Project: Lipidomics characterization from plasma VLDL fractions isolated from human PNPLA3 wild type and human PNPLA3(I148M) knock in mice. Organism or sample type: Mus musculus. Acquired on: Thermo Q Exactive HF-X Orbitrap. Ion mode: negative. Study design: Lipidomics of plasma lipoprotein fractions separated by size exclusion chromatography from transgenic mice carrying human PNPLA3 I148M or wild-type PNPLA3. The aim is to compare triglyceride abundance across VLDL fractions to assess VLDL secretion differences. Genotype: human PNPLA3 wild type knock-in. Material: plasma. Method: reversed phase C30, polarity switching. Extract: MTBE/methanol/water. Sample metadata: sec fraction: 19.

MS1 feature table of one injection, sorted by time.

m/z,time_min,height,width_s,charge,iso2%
747.6815,22.31,1.2e5,11,-,-
201.1132,22.31,1.0e5,23,-,-
526.4747,22.31,9.8e4,5,-,-
725.6929,22.32,2.6e5,32,-,-
248.7302,22.32,1.9e5,12,-,-
739.7182,22.32,1.6e5,16,-,-
285.9676,22.32,1.3e5,23,-,-
832.8590,22.32,1.3e5,20,-,-
809.7875,22.32,1.2e5,48,-,-
639.6239,22.32,1.2e5,13,-,-
553.4825,22.32,1.2e5,8,-,-
200.9189,22.32,1.1e5,12,-,-
570.8909,22.32,8.8e4,5,-,-
508.8691,22.32,8.3e4,9,-,-
317.0970,22.33,1.3e5,36,-,-
1098.9788,22.33,1.2e5,26,-,-
943.9807,22.35,1.3e5,7,-,-
822.8007,22.35,1.3e5,10,-,-
371.1689,22.35,9.4e4,5,-,-
443.3734,22.37,1.3e5,26,-,-
248.8264,22.37,1.1e5,16,-,-
280.9310,22.37,9.6e4,7,-,-
400.1090,22.38,1.7e5,12,-,-
314.1091,22.38,1.3e5,11,-,-
269.1402,22.38,1.2e5,17,-,-
749.7241,22.38,9.3e4,8,-,-
315.1429,22.38,8.8e4,6,-,-
221.1545,22.39,2.5e5,14,-,-
710.6772,22.39,2.2e5,59,-,-
948.9414,22.39,1.5e5,8,-,-
300.0817,22.39,1.4e5,53,-,-
274.9768,22.39,1.3e5,7,-,-
567.4987,22.39,1.1e5,7,-,-
286.0271,22.39,1.1e5,18,-,-
300.1317,22.39,9.4e4,9,-,-
287.0697,22.41,1.6e5,20,-,-
767.7498,22.41,1.1e5,4,-,-
444.9738,22.41,1.0e5,6,-,-
505.9042,22.41,8.6e4,16,-,-
506.8728,22.42,1.5e5,37,-,-
257.1257,22.42,1.3e5,38,-,-
757.6485,22.42,1.2e5,12,-,-
329.1586,22.42,1.1e5,11,-,-
485.1627,22.42,9.6e4,8,-,-
371.9020,22.42,8.7e4,11,-,-
1265.9823,22.44,1.6e5,41,-,-
548.8828,22.44,1.4e5,16,-,-
588.8359,22.45,1.6e5,53,-,-
471.9433,22.45,1.3e5,5,-,-
1154.0369,22.45,1.2e5,21,-,-
777.7715,22.45,1.2e5,6,-,-
957.9975,22.45,1.1e5,9,-,-
412.3882,22.45,9.3e4,8,-,-
654.6122,22.47,3.3e5,74,-,-
554.8742,22.47,2.8e5,31,-,-
875.8819,22.47,1.5e5,16,-,-
213.0991,22.47,1.1e5,8,-,-
378.9187,22.48,1.7e5,14,-,-
710.6481,22.48,1.6e5,27,-,-
386.1300,22.48,9.3e4,6,-,-
486.9522,22.50,1.6e5,34,-,-
484.4462,22.50,1.5e5,13,-,-
494.8529,22.50,1.4e5,21,-,-
490.8591,22.50,1.3e5,20,-,-
490.9629,22.50,1.1e5,12,-,-
943.9811,22.51,1.2e5,4,1,-
201.1130,22.51,1.1e5,11,-,-
384.0841,22.51,1.1e5,6,-,-
793.6302,22.53,1.9e5,58,-,-
232.9319,22.53,1.7e5,18,-,-
542.8559,22.53,1.1e5,10,-,-
508.8944,22.53,1.1e5,20,-,-
781.7559,22.54,1.9e5,46,-,-
248.7302,22.54,1.7e5,8,-,-
250.1602,22.54,1.0e5,14,-,-
804.8280,22.56,1.7e5,15,-,-
975.9699,22.56,1.6e5,18,-,-
262.9895,22.56,1.4e5,13,-,-
278.1111,22.56,1.1e5,4,-,-
763.6062,22.57,1.6e5,32,-,-
361.0826,22.57,1.4e5,12,-,-
378.9188,22.57,1.1e5,9,-,-
365.1351,22.57,9.2e4,14,-,-
224.8814,22.59,2.3e5,21,-,-
1098.9767,22.59,2.1e5,53,-,-
1126.0056,22.59,1.4e5,27,-,-
832.8589,22.59,1.3e5,13,-,-
241.1445,22.59,1.2e5,6,-,-
767.7490,22.59,9.9e4,10,-,-
837.8192,22.60,1.6e5,30,-,-
229.0375,22.60,1.4e5,5,-,-
361.1485,22.60,1.1e5,23,-,-
247.7947,22.60,9.4e4,10,-,-
694.6824,22.62,2.3e5,14,-,-
590.8326,22.62,1.3e5,11,-,-
771.9653,22.62,1.2e5,10,-,-
200.9192,22.62,8.6e4,6,-,-
543.0276,22.63,3.2e5,64,-,-
667.6556,22.63,1.3e5,9,-,-
471.9433,22.63,9.8e4,7,-,-
571.5197,22.63,9.1e4,8,-,-
753.7243,22.65,2.9e5,25,-,-
458.8952,22.65,1.6e5,38,-,-
344.0913,22.65,1.2e5,9,-,-
888.9222,22.66,1.6e5,23,-,-
846.8746,22.66,1.3e5,18,-,-
747.6816,22.66,1.3e5,20,-,-
822.8006,22.66,1.2e5,12,-,-
584.8419,22.66,1.2e5,5,-,-
303.9141,22.66,1.2e5,19,-,-
850.8306,22.66,1.1e5,12,-,-
329.1586,22.66,9.8e4,6,-,-
401.3262,22.66,8.9e4,8,-,-
702.5891,22.67,2.4e5,34,-,-
557.8347,22.67,1.9e5,8,-,-
249.1184,22.67,1.5e5,113,-,-
301.5263,22.67,1.4e5,23,-,-
485.1625,22.67,1.3e5,16,-,-
276.1040,22.67,1.1e5,4,-,-
494.8532,22.67,1.1e5,7,-,-
542.8555,22.67,1.0e5,6,-,-
248.9494,22.69,3.3e5,10,-,-
469.4266,22.69,1.1e5,14,-,-
226.9655,22.70,1.8e5,23,-,-
231.1102,22.70,1.3e5,34,-,-
877.8595,22.70,1.3e5,6,-,-
527.4448,22.72,1.5e5,13,-,-
472.4078,22.73,1.6e5,58,-,-
462.3238,22.75,1.2e5,9,-,-
273.1208,22.76,1.8e5,17,-,-
508.8691,22.76,1.1e5,16,-,-
386.9399,22.76,1.1e5,7,-,-
301.1156,22.78,2.2e5,25,-,-
404.0948,22.78,2.2e5,17,-,-
789.7464,22.78,1.7e5,24,-,-
304.1267,22.78,1.4e5,8,-,-
247.7945,22.78,1.4e5,6,-,-
202.9287,22.79,2.9e5,10,-,-
790.8123,22.79,2.4e5,24,-,-
292.0904,22.79,2.2e5,11,-,-
510.8825,22.79,2.0e5,16,-,-
241.0946,22.79,2.0e5,25,-,-
832.8587,22.79,2.0e5,22,-,-
247.9801,22.79,1.9e5,17,-,-
278.1111,22.79,1.9e5,12,-,-
213.0991,22.79,1.6e5,11,-,-
1566.9652,22.79,1.6e5,13,-,-
296.8905,22.79,1.4e5,4,-,-
371.1690,22.79,1.3e5,18,-,-
300.1319,22.79,1.1e5,9,-,-
238.9318,22.81,3.3e5,9,-,-
803.8243,22.81,3.3e5,19,-,-
237.0759,22.81,3.3e5,10,-,-
847.8497,22.81,3.2e5,10,1,-
244.0554,22.81,3.1e5,8,-,-
624.6035,22.81,3.0e5,9,-,-
428.1017,22.81,2.9e5,7,-,-
739.7192,22.81,2.8e5,15,-,-
594.5926,22.81,2.6e5,18,-,-
204.9701,22.81,2.6e5,10,-,-
540.5090,22.81,2.5e5,10,-,-
859.8873,22.81,2.5e5,11,1,-
264.9346,22.81,2.4e5,9,-,-
212.9877,22.81,2.4e5,7,-,-
915.9502,22.81,2.3e5,20,-,-
367.9073,22.81,2.2e5,15,-,-
887.9183,22.81,2.1e5,27,-,-
300.0818,22.81,2.1e5,10,-,-
333.9387,22.81,2.1e5,15,-,-
873.9021,22.81,2.1e5,29,1,-
334.9977,22.81,2.0e5,7,-,-
310.9314,22.81,2.0e5,12,-,-
535.9357,22.81,1.9e5,12,-,-
421.9426,22.81,1.9e5,8,-,-
470.9735,22.81,1.8e5,9,-,-
610.5887,22.81,1.7e5,7,-,-
327.0928,22.81,1.6e5,7,-,-
407.1460,22.81,1.6e5,10,-,-
935.9397,22.81,1.6e5,8,-,-
817.7783,22.81,1.6e5,9,-,-
342.0537,22.81,1.6e5,9,-,-
703.6996,22.81,1.6e5,7,-,-
371.9018,22.81,1.5e5,7,-,-
301.0770,22.81,1.3e5,8,-,-
355.1377,22.81,1.2e5,7,-,-
218.8611,22.81,9.7e4,14,-,-
845.8712,22.82,3.2e5,9,1,-
819.8191,22.82,3.0e5,25,1,-
901.9345,22.82,2.9e5,36,-,-
414.1251,22.82,2.4e5,14,-,-
737.5822,22.82,2.3e5,18,-,-
675.6675,22.82,2.1e5,10,-,-
929.9658,22.82,2.1e5,19,-,-
400.1090,22.82,2.0e5,11,-,-
767.7496,22.82,2.0e5,24,-,-
875.8822,22.82,2.0e5,13,-,-
992.0034,22.82,2.0e5,8,-,-
876.8857,22.82,2.0e5,18,-,-
638.6203,22.82,1.9e5,11,-,-
972.0126,22.82,1.9e5,8,-,-
795.7823,22.82,1.9e5,11,-,-
711.6873,22.82,1.6e5,25,-,-
1154.0362,22.82,1.6e5,13,-,-
401.9258,22.82,1.5e5,21,-,-
903.9127,22.82,1.5e5,12,-,-
246.9776,22.82,1.5e5,52,-,-
267.0105,22.82,1.4e5,12,-,-
402.8853,22.82,1.3e5,6,-,-
249.2140,22.82,9.8e4,4,-,-
224.8818,22.84,3.0e5,28,-,-
357.1530,22.84,2.9e5,10,-,-
355.0875,22.84,2.8e5,10,-,-
525.4903,22.84,2.6e5,9,-,-
957.9982,22.84,2.5e5,10,1,-
314.1090,22.84,2.4e5,9,-,-
468.4512,22.84,2.4e5,10,-,-
378.9189,22.84,2.4e5,5,-,-
512.4775,22.84,2.2e5,8,-,-
943.9807,22.84,2.2e5,12,-,-
661.6521,22.84,2.0e5,60,-,-
578.8699,22.84,2.0e5,10,-,-
744.5998,22.84,1.9e5,26,-,-
400.9099,22.84,1.8e5,5,-,-
986.0303,22.84,1.7e5,10,-,-
361.0829,22.84,1.7e5,10,-,-
497.4593,22.84,1.7e5,27,-,-
714.6252,22.84,1.7e5,33,-,-
1000.0446,22.84,1.6e5,10,1,-
314.9527,22.84,1.4e5,6,-,-
446.9065,22.84,1.4e5,8,-,-
468.8977,22.84,1.3e5,9,-,-
385.1352,22.84,1.3e5,13,-,-
227.0282,22.84,1.2e5,22,-,-
293.1030,22.84,9.1e4,6,-,-
455.1518,22.85,2.8e5,10,-,-
553.5221,22.85,2.5e5,10,1,-
346.9978,22.85,2.5e5,9,-,-
804.8281,22.85,2.4e5,10,-,-
749.7382,22.85,2.4e5,7,-,-
689.6836,22.85,2.3e5,19,-,-
1011.8728,22.85,1.9e5,61,1,-
386.1299,22.85,1.9e5,18,-,-
1155.0393,22.85,1.8e5,30,-,-
727.6499,22.85,1.8e5,64,-,-
489.9300,22.85,1.8e5,9,-,-
469.9136,22.85,1.8e5,6,-,-
834.8356,22.85,1.7e5,3,-,-
818.8439,22.85,1.6e5,64,-,-
402.9852,22.85,1.6e5,13,-,-
916.9541,22.85,1.5e5,19,-,-
717.7152,22.85,1.4e5,35,-,-
282.0874,22.85,1.4e5,10,-,-
380.9611,22.85,1.4e5,6,-,-
427.1566,22.85,1.3e5,11,-,-
255.1099,22.85,1.3e5,16,-,-
301.5240,22.85,1.1e5,16,-,-
496.4827,22.86,2.5e5,10,-,-
399.9603,22.86,2.2e5,11,-,-
253.0890,22.86,2.2e5,11,-,-
341.1581,22.86,1.7e5,6,-,-
315.1426,22.86,1.5e5,10,-,-
757.6493,22.86,1.4e5,10,-,-
801.8461,22.86,1.3e5,7,-,-
715.6149,22.88,2.5e5,12,-,-
1097.9744,22.88,2.3e5,37,-,-
454.4358,22.88,2.3e5,74,-,-
854.9622,22.88,1.9e5,55,-,-
522.9127,22.88,1.7e5,9,-,-
384.9491,22.88,1.7e5,51,-,-
527.4447,22.88,1.7e5,3,-,-
358.0870,22.88,1.4e5,55,-,-
456.8983,22.88,1.2e5,18,-,-
247.7946,22.88,1.2e5,11,-,-
440.4197,22.89,1.8e5,46,-,-
748.6206,22.89,1.6e5,8,-,-
506.8728,22.89,1.5e5,37,-,-
250.1601,22.89,1.4e5,11,-,-
497.4214,22.89,1.4e5,112,-,-
738.5845,22.91,1.1e5,6,-,-
494.8533,22.91,1.1e5,4,-,-
229.9159,22.92,1.3e5,15,-,-
201.1132,22.92,8.3e4,5,-,-
766.7374,22.94,2.0e5,99,-,-
229.0375,22.95,1.4e5,9,-,-
426.9512,22.97,1.4e5,18,-,-
846.8746,22.98,1.1e5,6,-,-
216.8628,22.98,8.4e4,6,-,-
548.8830,23.00,1.0e5,4,-,-
586.8385,23.01,1.6e5,12,-,-
248.8267,23.01,1.3e5,8,-,-
959.0008,23.01,1.0e5,7,-,-
472.9114,23.01,1.0e5,11,-,-
849.8276,23.03,1.4e5,14,-,-
508.8947,23.03,1.2e5,7,-,-
297.1536,23.03,1.1e5,9,-,-
905.8908,23.03,1.1e5,8,-,-
274.9769,23.03,1.0e5,8,-,-
278.1110,23.04,1.2e5,11,-,-
471.1468,23.04,1.1e5,6,-,-
344.0913,23.04,1.1e5,13,-,-
401.3263,23.04,1.1e5,5,-,-
317.9655,23.04,1.1e5,5,-,-
250.9804,23.04,9.3e4,9,-,-
345.2636,23.04,8.2e4,11,-,-
682.6436,23.05,2.7e5,107,-,-
809.7874,23.05,1.9e5,35,-,-
371.1689,23.05,1.1e5,10,-,-
227.1151,23.05,1.1e5,5,-,-
303.9142,23.05,9.5e4,6,-,-
581.5336,23.07,2.3e5,23,-,-
728.6052,23.07,1.3e5,7,-,-
893.8803,23.07,1.2e5,8,-,-
504.8765,23.07,1.1e5,24,-,-
215.1282,23.07,1.1e5,11,-,-
394.9766,23.07,1.1e5,18,-,-
384.0840,23.07,9.8e4,9,-,-
1127.0088,23.08,1.8e5,66,-,-
1069.9438,23.08,1.7e5,78,-,-
472.9366,23.08,1.6e5,27,-,-
1265.9821,23.08,1.4e5,26,-,-
972.0141,23.08,1.3e5,4,-,-
494.8534,23.08,1.3e5,11,-,-
679.6909,23.08,1.1e5,10,-,-
795.7806,23.08,9.0e4,4,-,-
609.5642,23.10,1.3e5,6,-,-
224.8848,23.11,2.1e5,14,-,-
249.1498,23.11,1.9e5,103,-,-
877.8592,23.11,1.8e5,15,-,-
484.4463,23.11,1.7e5,62,-,-
362.8764,23.11,1.2e5,11,-,-
715.6149,23.11,1.2e5,10,-,-
490.8590,23.11,1.1e5,8,-,-
1866.9470,23.11,1.1e5,13,-,-
262.1238,23.13,1.3e5,7,-,-
241.1445,23.13,1.0e5,20,-,-
339.2008,23.14,1.3e5,9,-,-
470.9138,23.14,1.1e5,6,-,-
765.7341,23.16,2.7e5,91,-,-
399.9601,23.16,1.5e5,50,-,-
1000.0443,23.16,1.4e5,6,-,-
378.9190,23.16,1.0e5,10,-,-
1154.0369,23.19,2.1e5,6,-,-
226.9656,23.19,1.3e5,12,-,-
915.9509,23.19,1.3e5,16,-,-
539.4680,23.19,1.1e5,19,-,-
248.7302,23.20,1.7e5,46,-,-
239.1294,23.20,1.4e5,14,-,-
301.5261,23.20,1.3e5,8,-,-
485.1622,23.20,1.2e5,11,-,-
398.3724,23.20,1.0e5,10,-,-
1865.9435,23.22,2.0e5,62,-,-
721.7090,23.22,1.9e5,16,-,-
1126.0064,23.22,1.8e5,72,-,-
865.8496,23.22,1.6e5,11,-,-
757.6491,23.22,1.4e5,29,-,-
229.9159,23.22,1.3e5,16,-,-
314.1090,23.22,1.1e5,17,-,-
216.8627,23.22,9.0e4,3,-,-
229.9375,23.22,8.5e4,7,-,-
665.6480,23.23,2.0e5,25,-,-
273.1207,23.23,1.7e5,24,-,-
820.8225,23.23,1.5e5,19,-,-
400.1089,23.23,1.3e5,12,-,-
213.0991,23.23,1.2e5,26,-,-
665.6752,23.23,1.2e5,10,-,-
421.9424,23.23,1.0e5,10,-,-
426.4043,23.24,1.8e5,25,-,-
822.7997,23.24,1.2e5,18,-,-
748.6215,23.24,9.3e4,9,-,-
201.1494,23.26,8.4e4,16,-,-
875.8811,23.27,1.4e5,11,-,-
236.9299,23.27,1.2e5,13,-,-
401.3265,23.27,9.6e4,13,-,-
1766.9539,23.29,1.7e5,51,-,-
776.7967,23.29,1.5e5,18,-,-
317.2321,23.29,8.7e4,10,-,-
710.6486,23.30,1.9e5,37,-,-
986.0304,23.30,1.2e5,12,-,-
440.4196,23.32,2.1e5,18,-,-
873.9024,23.32,1.6e5,42,-,-
609.5646,23.32,1.4e5,10,-,-
586.8383,23.32,1.4e5,17,-,-
490.9627,23.32,1.2e5,22,-,-
526.4747,23.32,1.2e5,6,-,-
554.5059,23.32,1.2e5,18,-,-
494.8534,23.32,1.1e5,6,-,-
456.8984,23.33,1.7e5,17,-,-
1566.9657,23.33,1.3e5,9,-,-
331.1129,23.33,1.0e5,5,-,-
544.9676,23.35,1.3e5,20,-,-
656.9478,23.35,1.3e5,9,-,-
260.8527,23.36,1.2e5,34,-,-
362.8765,23.36,1.0e5,13,-,-
637.6178,23.38,1.8e5,33,-,-
344.0914,23.38,1.2e5,14,-,-
710.6774,23.39,2.4e5,47,-,-
249.0093,23.39,1.8e5,6,-,-
794.7691,23.39,1.7e5,19,-,-
522.9115,23.39,1.5e5,26,-,-
748.6204,23.39,1.5e5,22,-,-
